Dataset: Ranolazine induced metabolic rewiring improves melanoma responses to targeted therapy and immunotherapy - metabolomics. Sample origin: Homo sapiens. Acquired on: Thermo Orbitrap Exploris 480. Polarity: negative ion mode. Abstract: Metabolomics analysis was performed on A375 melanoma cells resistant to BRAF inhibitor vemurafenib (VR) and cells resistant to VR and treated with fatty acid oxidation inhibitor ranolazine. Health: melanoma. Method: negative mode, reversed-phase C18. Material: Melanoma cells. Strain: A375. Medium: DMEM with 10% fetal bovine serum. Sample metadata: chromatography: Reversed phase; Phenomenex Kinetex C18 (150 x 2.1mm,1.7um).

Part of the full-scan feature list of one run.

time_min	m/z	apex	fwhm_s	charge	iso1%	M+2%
3.78	232.925	8.6e4	2	-	-	-
3.78	119.947	7.5e4	1	-	-	-
3.78	818.593	7.3e4	2	-	-	-
3.78	478.294	6.8e4	3	-	-	-
3.78	852.575	5.9e4	3	-	-	-
3.78	776.543	5.6e4	3	-	-	-
3.78	492.346	5.2e4	2	-	-	-
3.78	846.527	4.9e4	2	-	-	-
3.79	180.924	5.0e5	2	-	-	-
3.79	814.561	3.6e5	3	1	47	-
3.79	132.868	3.1e5	2	-	-	-
3.79	172.958	2.7e5	2	-	-	-
3.79	134.865	1.5e5	2	-	-	-
3.79	733.551	1.4e5	4	1	46	-
3.79	759.566	1.4e5	2	1	54	-
3.79	102.957	1.3e5	5	-	-	-
3.79	462.299	1.1e5	1	-	-	-
3.79	201.113	9.7e4	4	-	-	-
3.79	782.496	9.1e4	2	-	-	-
3.79	134.866	8.7e4	4	-	-	-
3.79	841.579	7.0e4	2	-	-	-
3.79	136.863	5.9e4	5	-	-	-
3.79	123.902	3.7e5	5	-	-	-
3.79	285.083	2.3e5	4	-	-	-
3.79	182.922	1.9e5	2	-	-	-
3.79	344.979	1.1e5	1	-	-	-
3.79	482.756	1.0e5	3	2	37	-
3.79	184.919	6.6e4	2	-	-	-
3.79	348.966	5.7e4	1	-	-	-
3.80	209.004	5.9e5	1	-	-	-
3.80	469.029	5.3e5	1	-	-	-
3.80	263.097	5.3e5	1	-	-	-
3.80	455.014	4.5e5	1	-	-	-
3.80	358.995	3.7e5	1	-	-	-
3.80	276.992	3.4e5	1	-	-	-
3.80	537.017	2.9e5	1	-	-	-
3.80	129.976	2.3e5	1	-	-	-
3.80	440.998	2.1e5	1	-	-	-
3.80	171.048	1.4e5	4	-	-	-
3.80	157.012	1.0e5	1	-	-	-
3.80	171.028	9.9e4	2	-	-	-
3.80	134.047	8.5e4	4	-	-	-
3.80	426.982	8.1e4	1	-	-	-
3.80	262.976	7.1e4	1	-	-	-
3.80	127.897	6.0e4	4	-	-	-
3.80	280.979	5.8e4	1	-	-	-
3.80	157.123	6.7e5	3	-	-	-
3.80	234.976	2.1e5	2	-	-	-
3.80	143.991	1.6e5	1	-	-	-
3.80	235.974	1.1e5	1	-	-	-
3.80	124.002	9.7e4	1	-	-	-
3.80	236.971	8.6e4	1	-	-	-
3.80	320.997	8.2e4	1	-	-	-
3.80	215.129	6.0e4	3	-	-	-
3.80	207.051	4.9e4	2	-	-	-
3.81	156.991	3.2e5	2	-	-	-
3.81	157.087	1.8e5	43	-	-	-
3.81	482.255	1.7e5	3	1	22	-
3.81	168.003	1.2e5	2	-	-	-
3.81	179.056	9.5e4	14	-	-	-
3.81	241.074	8.5e4	2	-	-	-
3.81	174.002	7.9e4	2	-	-	-
3.81	229.145	6.1e4	7	-	-	-
3.81	146.966	4.4e5	2	-	-	-
3.81	129.056	2.9e5	17	-	-	-
3.81	171.958	2.3e5	5	-	-	-
3.81	118.924	1.4e5	1	-	-	-
3.81	501.665	9.6e4	2	2	50	-
3.81	200.945	7.3e4	2	-	-	-
3.81	243.160	6.5e4	2	-	-	-
3.82	96.960	6.9e5	2	-	-	-
3.82	272.883	2.2e5	1	-	-	-
3.82	274.879	2.1e5	1	-	-	-
3.82	199.897	2.0e5	1	-	-	-
3.82	514.673	1.7e5	2	2	46	-
3.82	197.901	1.4e5	2	-	-	-
3.82	174.953	1.0e5	2	-	-	-
3.82	173.956	9.6e4	4	-	-	-
3.82	525.665	8.2e4	2	-	-	-
3.82	242.176	8.0e4	1	-	-	-
3.82	210.930	5.9e4	1	-	-	-
3.82	173.118	5.7e4	4	-	-	-
3.82	418.159	5.5e4	22	-	-	-
3.82	276.875	4.1e5	1	-	-	-
3.82	176.949	1.9e5	2	-	-	-
3.82	200.893	1.1e5	1	-	-	-
3.82	125.899	1.0e5	4	-	-	-
3.82	154.947	7.0e4	13	-	-	-
3.82	178.945	5.6e4	3	-	-	-
3.82	149.945	5.1e4	4	-	-	-
3.82	92.928	5.1e4	4	-	-	-
3.83	114.936	4.8e5	10	-	-	-
3.83	125.900	1.7e5	4	-	-	-
3.83	275.054	1.2e5	4	-	-	-
3.83	147.947	1.2e5	5	-	-	-
3.83	238.912	9.6e4	2	-	-	-
3.83	285.207	7.3e4	1	-	-	-
3.83	236.916	5.9e4	2	-	-	-
3.83	211.061	5.0e4	6	-	-	-
3.83	98.972	2.0e5	4	-	-	-
3.83	103.004	1.3e5	12	-	-	-
3.83	213.150	1.1e5	2	-	-	-
3.83	103.957	5.6e4	4	-	-	-
3.83	96.976	1.2e5	3	-	-	-
3.83	311.169	5.2e4	2	-	-	-
3.84	143.108	2.0e5	25	-	-	-
3.84	205.072	5.5e4	6	-	-	-
3.84	227.165	5.0e4	3	-	-	-
3.84	88.988	1.6e5	11	-	-	-
3.85	165.019	6.4e4	10	-	-	-
3.85	222.937	5.2e4	14	-	-	-
3.85	189.041	5.1e4	12	-	-	-
3.85	130.931	7.5e4	8	-	-	-
3.87	78.959	1.3e5	8	-	-	-
3.87	106.041	2.8e5	2	-	-	-
3.87	299.045	6.3e4	10	-	-	-
3.87	221.067	5.9e4	22	-	-	-
3.87	171.139	2.8e5	18	1	11	-
3.87	129.019	1.2e5	17	-	-	-
3.87	255.197	5.5e4	2	-	-	-
3.87	174.947	5.4e4	17	-	-	-
3.88	364.961	5.1e4	9	-	-	-
3.88	178.973	1.2e5	23	-	-	-
3.88	282.958	1.0e5	18	-	-	-
3.88	304.940	5.3e4	18	-	-	-
3.90	260.976	6.5e4	18	-	-	-
3.90	136.892	3.8e5	10	-	-	-
3.90	192.911	1.9e5	4	-	-	-
3.90	135.895	1.5e5	6	-	-	-
3.90	113.024	8.3e4	11	-	-	-
3.90	132.900	6.2e4	8	-	-	-
3.92	118.927	9.5e4	25	-	-	-
3.93	195.906	6.4e5	12	-	-	-
3.93	272.883	5.0e5	17	-	-	-
3.93	417.156	2.0e5	26	-	-	-
3.93	176.895	1.1e5	13	-	-	-
3.93	273.883	1.0e5	18	1	17	-
3.93	339.003	5.2e4	6	-	-	-
3.93	200.955	5.3e4	21	-	-	-
3.94	117.929	3.9e5	13	-	-	-
3.95	85.029	7.8e4	3	-	-	-
3.96	161.100	8.3e4	15	-	-	-
3.96	227.400	6.3e4	5	-	-	-
3.96	196.910	5.0e4	18	-	-	-
3.96	176.936	5.5e4	15	-	-	-
3.96	196.904	5.1e4	9	-	-	-
3.97	101.024	3.0e5	11	-	-	-
3.97	220.914	8.4e4	20	-	-	-
3.99	78.959	1.2e5	14	-	-	-
3.99	114.934	1.9e5	21	-	-	-
4.00	76.970	5.3e4	22	-	-	-
4.00	157.123	6.9e5	8	-	-	-
4.01	94.981	5.2e5	12	-	-	-
4.01	101.024	2.9e5	2	-	-	-
4.02	216.854	7.3e4	13	-	-	-
4.02	156.921	5.2e4	20	-	-	-
4.04	113.024	9.3e4	10	-	-	-
4.05	101.024	3.2e5	3	-	-	-
4.05	115.051	2.0e5	15	-	-	-
4.05	173.046	2.3e5	4	-	-	-
4.05	227.401	5.6e4	4	-	-	-
4.06	96.970	6.6e5	4	-	-	-
4.07	157.123	6.9e5	3	-	-	-
4.07	85.029	7.9e4	2	-	-	-
4.08	134.895	4.7e5	3	-	-	-
4.08	74.025	2.1e5	16	-	-	-
4.10	157.123	6.6e5	2	-	-	-
4.10	173.046	1.9e5	25	-	-	-
4.10	129.019	7.8e4	3	-	-	-
4.11	101.024	3.2e5	3	-	-	-
4.11	181.009	1.9e5	5	-	-	-
4.11	227.399	6.6e4	13	-	-	-
4.13	286.974	1.5e5	9	-	-	-
4.13	98.025	1.2e5	17	-	-	-
4.13	162.960	1.2e5	9	-	-	-
4.13	376.907	1.0e5	9	-	-	-
4.13	228.932	9.6e4	9	-	-	-
4.13	416.899	7.0e4	6	-	-	-
4.13	188.939	5.6e4	9	-	-	-
4.13	164.978	5.3e4	11	-	-	-
4.13	498.902	5.0e4	6	-	-	-
4.13	270.942	1.8e5	9	-	-	-
4.13	328.984	7.0e4	9	-	-	-
4.13	368.977	6.9e4	7	-	-	-
4.13	434.949	6.7e4	9	-	-	-
4.13	227.401	5.8e4	3	-	-	-
4.14	181.009	3.2e5	6	1	4	-
4.14	246.981	2.5e5	8	1	7	-
4.14	156.895	2.2e5	11	-	-	-
4.14	352.945	1.4e5	9	-	-	-
4.14	100.986	1.3e5	24	-	-	-
4.14	474.941	5.6e4	7	-	-	-
4.14	204.971	3.3e5	10	-	-	-
4.14	310.935	1.3e5	9	-	-	-
4.14	232.966	1.2e5	7	-	-	-
4.14	392.938	1.1e5	8	-	-	-
4.14	182.989	7.6e4	6	-	-	-
4.14	190.955	6.8e4	8	-	-	-
4.14	272.958	6.1e4	6	-	-	-
4.14	482.871	5.3e4	6	-	-	-
4.14	162.893	3.9e5	9	-	-	-
4.14	84.991	1.6e5	10	-	-	-
4.14	176.984	1.4e5	11	-	-	-
4.14	166.994	1.4e5	9	-	-	-
4.15	99.006	6.2e5	6	-	-	-
4.15	106.041	4.4e5	2	-	-	-
4.15	223.020	9.2e4	6	-	-	-
4.15	458.910	8.1e4	7	-	-	-
4.15	129.019	7.1e4	2	-	-	-
4.15	334.896	5.4e4	6	-	-	-
4.16	129.056	2.1e5	9	-	-	-
4.16	85.029	7.6e4	5	-	-	-
4.17	115.040	2.3e5	29	-	-	-
4.17	161.894	1.6e5	12	-	-	-
4.19	113.024	9.7e4	7	-	-	-
4.19	85.029	6.8e4	2	-	-	-
4.20	106.041	4.6e5	4	1	5	-
4.20	159.894	2.8e5	39	-	-	-
4.20	97.041	2.0e5	8	-	-	-
4.20	129.019	7.2e4	5	-	-	-
4.20	89.024	4.9e5	15	-	-	-
4.21	162.893	4.3e5	4	-	-	-
4.22	115.051	2.5e5	9	-	-	-
4.22	134.895	2.5e5	13	-	-	-
4.22	129.056	1.9e5	3	-	-	-
4.23	87.009	1.9e5	4	-	-	-
4.23	97.041	1.9e5	3	-	-	-
4.23	158.893	1.6e5	15	-	-	-
4.24	68.014	2.6e5	8	-	-	-
4.24	156.895	2.4e5	3	-	-	-
4.24	148.052	5.0e4	30	-	-	-
4.25	160.893	3.0e5	29	-	-	-
4.25	117.929	2.2e5	2	-	-	-
4.26	94.981	4.1e5	1	-	-	-
4.26	156.895	2.4e5	2	-	-	-
4.27	162.893	4.2e5	4	-	-	-
4.27	106.041	3.0e5	2	-	-	-
4.27	97.041	1.9e5	1	-	-	-
4.28	115.040	2.3e5	6	-	-	-
4.28	85.029	7.6e4	5	-	-	-
4.29	236.870	9.4e4	43	-	-	-
4.29	106.041	3.1e5	17	-	-	-
4.29	91.030	1.1e5	24	-	-	-
4.29	113.024	9.6e4	5	-	-	-
4.30	242.873	8.8e4	45	-	-	-
4.31	94.981	4.1e5	2	-	-	-
4.32	115.040	2.4e5	7	-	-	-
4.32	121.030	2.4e5	5	-	-	-
4.32	164.896	1.9e5	39	-	-	-
4.33	156.895	2.5e5	10	-	-	-
4.33	129.056	2.1e5	7	-	-	-
4.33	117.929	2.0e5	6	-	-	-
4.33	162.893	4.2e5	5	-	-	-
4.33	94.981	3.9e5	6	-	-	-
4.36	98.025	2.3e5	15	-	-	-
4.36	86.025	1.9e5	16	-	-	-
4.36	237.871	1.5e5	41	-	-	-
4.36	234.872	1.3e5	43	-	-	-
4.36	240.871	2.5e5	46	-	-	-
4.36	238.870	1.6e5	47	-	-	-
4.36	272.861	7.9e4	36	-	-	-
4.36	122.036	6.6e4	27	-	-	-
4.36	270.860	5.3e4	35	-	-	-
4.37	92.025	1.2e5	19	-	-	-
4.37	113.024	9.1e4	7	-	-	-
4.38	96.970	4.1e5	7	-	-	-
4.38	157.123	6.8e5	12	-	-	-
4.38	143.108	1.9e5	18	-	-	-
4.40	97.041	2.2e5	8	-	-	-
4.40	86.025	2.1e5	5	-	-	-
4.40	269.861	5.5e4	33	-	-	-
4.41	158.893	1.5e5	21	-	-	-
4.41	134.895	2.2e5	3	-	-	-
4.42	75.009	2.9e5	2	-	-	-
4.42	127.040	7.5e4	4	-	-	-
4.42	74.025	3.1e5	20	-	-	-
4.42	97.041	2.0e5	5	-	-	-
4.43	87.009	2.0e5	2	-	-	-
4.43	239.871	8.6e4	42	-	-	-
4.44	117.929	1.9e5	5	-	-	-
4.45	156.895	2.0e5	1	-	-	-
4.46	96.970	3.8e5	27	-	-	-
4.46	129.056	2.3e5	5	-	-	-
4.46	87.009	2.1e5	2	-	-	-
4.47	156.895	2.0e5	1	-	-	-
4.48	115.040	2.3e5	3	-	-	-
4.48	74.025	3.2e5	3	-	-	-
4.48	129.056	2.1e5	2	-	-	-
4.49	94.981	3.7e5	6	-	-	-
4.49	134.895	2.4e5	9	-	-	-
4.49	121.030	2.4e5	8	-	-	-
4.49	156.895	2.0e5	1	-	-	-
4.49	117.929	1.9e5	3	-	-	-
4.49	101.061	1.1e5	33	-	-	-
4.50	160.893	2.2e5	4	-	-	-
4.50	115.040	2.4e5	4	-	-	-
4.50	129.056	2.1e5	2	-	-	-
4.50	156.895	1.9e5	2	-	-	-
4.51	99.020	1.6e5	20	-	-	-
4.52	89.024	5.3e5	5	-	-	-
4.52	98.025	2.5e5	8	-	-	-
4.52	117.929	1.8e5	18	-	-	-
4.53	127.040	8.0e4	2	-	-	-
4.54	91.030	8.3e4	18	-	-	-
4.54	89.024	4.8e5	22	-	-	-
4.54	74.025	3.5e5	6	-	-	-
4.55	86.025	2.2e5	6	-	-	-
4.56	115.040	2.1e5	1	-	-	-
4.56	143.108	2.0e5	4	-	-	-
4.58	98.025	2.5e5	1	-	-	-
4.58	157.087	1.6e5	5	-	-	-
4.60	115.040	2.4e5	3	-	-	-
4.60	127.040	8.0e4	5	-	-	-
4.61	74.025	3.5e5	5	-	-	-
4.61	87.009	2.2e5	8	-	-	-
4.61	97.041	2.0e5	8	-	-	-
4.62	75.009	3.6e5	12	-	-	-
4.62	98.025	2.7e5	3	-	-	-
4.62	143.108	2.0e5	6	-	-	-
4.62	113.036	1.5e5	26	-	-	-
4.62	134.895	2.2e5	2	-	-	-
4.64	157.087	1.7e5	12	-	-	-
4.64	98.025	2.8e5	1	-	-	-
4.64	134.895	1.6e5	2	-	-	-
4.64	85.004	1.3e5	18	-	-	-
4.64	129.056	2.1e5	6	-	-	-
4.66	87.009	2.1e5	4	-	-	-
4.66	86.025	2.1e5	1	-	-	-
4.67	98.025	2.6e5	2	-	-	-
4.67	121.030	2.5e5	8	-	-	-
4.67	87.045	1.1e5	31	-	-	-
4.68	75.009	4.0e5	3	-	-	-
4.68	97.041	2.0e5	4	-	-	-
4.69	94.981	3.1e5	1	-	-	-
4.70	75.009	4.6e5	9	-	-	-
4.70	74.025	3.4e5	2	-	-	-
4.70	87.045	1.1e5	2	-	-	-
4.71	94.981	3.3e5	1	-	-	-
4.72	134.895	2.3e5	8	-	-	-
4.72	87.009	2.0e5	2	-	-	-
4.72	143.108	1.9e5	3	-	-	-
4.73	97.041	2.0e5	2	-	-	-
4.73	98.025	2.8e5	4	-	-	-
4.73	74.025	3.7e5	6	-	-	-
4.73	86.025	2.4e5	6	-	-	-
4.73	85.004	1.4e5	6	-	-	-
4.76	121.030	2.4e5	6	-	-	-
4.76	97.041	1.8e5	1	-	-	-
4.77	127.040	8.4e4	2	-	-	-
4.77	94.981	3.1e5	2	-	-	-
4.78	127.040	7.8e4	1	-	-	-
4.78	97.041	2.0e5	5	1	5	-
4.79	86.025	2.2e5	1	-	-	-
4.79	143.108	1.9e5	4	-	-	-
4.80	98.025	2.8e5	8	-	-	-
4.80	121.030	2.3e5	2	-	-	-
4.80	127.040	8.3e4	4	-	-	-
4.80	94.981	3.0e5	2	-	-	-
4.81	86.025	2.2e5	2	-	-	-
4.82	74.025	3.4e5	2	-	-	-
4.82	115.040	2.6e5	3	-	-	-
4.82	87.009	2.1e5	8	-	-	-
4.82	129.056	2.1e5	11	-	-	-
4.82	161.046	1.5e5	13	-	-	-
4.82	113.024	9.3e4	26	-	-	-
4.83	117.929	1.6e5	1	-	-	-
4.83	115.040	2.3e5	2	-	-	-
4.84	91.030	6.2e4	7	-	-	-
4.86	86.025	2.1e5	2	-	-	-
4.86	157.087	1.6e5	1	-	-	-
4.87	115.040	2.5e5	8	-	-	-
4.87	129.056	2.1e5	3	-	-	-
4.87	127.040	7.3e4	2	-	-	-
4.88	75.009	4.1e5	4	-	-	-
4.88	97.041	1.8e5	2	-	-	-
4.89	86.025	2.3e5	2	-	-	-
4.89	97.041	2.1e5	1	-	-	-
4.90	117.929	1.6e5	6	-	-	-
4.90	113.024	8.7e4	3	-	-	-
4.90	96.970	2.5e5	2	-	-	-
4.91	141.017	6.1e5	1	-	-	-
4.91	113.036	1.5e5	20	-	-	-
4.91	87.009	2.1e5	3	-	-	-
4.91	74.025	3.6e5	4	-	-	-
4.91	98.025	2.9e5	2	-	-	-
4.91	134.895	2.4e5	4	-	-	-
4.91	129.056	2.3e5	2	-	-	-
4.92	97.041	1.9e5	2	-	-	-
4.93	143.108	1.9e5	5	-	-	-
4.94	96.970	2.5e5	1	-	-	-
4.95	87.009	2.0e5	2	-	-	-
4.95	127.040	8.0e4	1	-	-	-
4.96	74.025	3.7e5	3	-	-	-
4.96	94.981	2.7e5	1	-	-	-
4.96	86.025	2.3e5	4	-	-	-
4.97	97.041	1.9e5	3	-	-	-
4.97	117.929	1.6e5	2	-	-	-
